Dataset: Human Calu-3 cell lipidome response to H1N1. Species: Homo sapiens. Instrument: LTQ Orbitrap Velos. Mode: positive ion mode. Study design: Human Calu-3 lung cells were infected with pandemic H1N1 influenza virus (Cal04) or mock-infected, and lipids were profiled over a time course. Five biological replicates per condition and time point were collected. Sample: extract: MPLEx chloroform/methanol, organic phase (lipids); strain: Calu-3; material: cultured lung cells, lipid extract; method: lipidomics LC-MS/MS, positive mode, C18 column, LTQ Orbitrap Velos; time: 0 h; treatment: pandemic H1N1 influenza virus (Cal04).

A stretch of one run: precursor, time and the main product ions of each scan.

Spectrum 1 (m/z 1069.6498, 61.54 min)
956.654|3% 957.597|16% 1012.699|13% 1013.658|100% 1014.843|2% 1069.635|1%

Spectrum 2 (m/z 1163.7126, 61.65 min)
313.137|24% 575.207|31% 659.647|58% 676.451|29% 677.814|55% 861.646|32% 876.728|32% 1022.470|89% 1031.963|58% 1046.305|70% 1103.749|24% 1106.019|44% 1115.616|67% 1118.902|52% 1127.759|42% 1133.511|47% 1145.914|100% 1146.835|46%

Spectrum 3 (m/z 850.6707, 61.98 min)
184.008|100% 185.015|1% 492.520|2% 564.622|2% 667.590|10% 709.719|23% 752.668|1% 763.557|1% 790.727|6% 791.621|36% 792.281|1% 832.720|1%

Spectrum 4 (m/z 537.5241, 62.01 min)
99.109|5% 113.150|6% 123.161|3% 125.123|2% 137.042|4% 141.073|14% 155.098|17% 165.080|3% 169.214|15% 183.194|6% 225.198|36% 239.194|14% 257.286|8% 263.231|26% 281.213|100% 297.258|33% 504.104|4% 520.170|7%

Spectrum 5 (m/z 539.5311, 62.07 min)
141.056|35% 153.145|10% 155.198|21% 169.110|12% 170.194|13% 225.277|29% 227.283|15% 239.273|15% 263.268|32% 264.275|25% 265.183|15% 281.282|72% 282.279|100% 283.248|73% 298.317|19% 299.333|17% 511.336|10% 521.381|24%

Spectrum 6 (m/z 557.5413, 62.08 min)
259.136|24% 325.913|18% 395.335|13% 414.497|11% 429.392|42% 469.492|21% 537.808|45% 538.977|46% 540.502|57% 548.463|100%

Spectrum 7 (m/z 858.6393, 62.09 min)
184.014|37% 385.303|25% 474.454|100% 475.148|6% 490.541|5% 492.416|8% 538.291|4% 576.430|7% 675.657|5% 735.645|4% 757.212|5% 798.682|13% 799.593|8% 810.215|4% 815.758|5% 839.930|4% 840.597|28% 841.488|8%

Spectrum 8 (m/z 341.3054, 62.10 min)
89.103|2% 109.058|13% 123.151|15% 125.092|8% 137.174|7% 139.143|4% 151.162|4% 153.000|2% 165.124|6% 179.211|4% 207.148|2% 267.212|73% 268.319|5% 285.245|100% 286.148|4% 286.757|2% 323.265|7%

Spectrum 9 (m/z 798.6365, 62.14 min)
184.057|15% 282.285|2% 371.774|2% 414.226|2% 420.361|2% 570.595|3% 591.705|2% 616.665|15% 617.669|4% 618.766|17% 626.547|2% 635.713|1% 636.724|4% 644.571|4% 738.729|13% 739.623|100% 755.557|2% 781.870|8%

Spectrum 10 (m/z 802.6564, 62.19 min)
183.978|100% 185.075|22% 186.045|6% 462.269|2% 490.274|2% 619.743|1% 661.753|4% 759.558|5% 784.824|5%

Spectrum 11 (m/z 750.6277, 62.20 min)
104.107|1% 125.000|3% 184.073|100% 185.077|21% 186.077|8%

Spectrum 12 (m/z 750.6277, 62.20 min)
183.989|100% 184.975|25% 185.968|8% 361.310|1% 364.269|4% 387.352|2% 390.223|4% 609.683|1% 626.697|1% 707.594|2% 732.736|2%
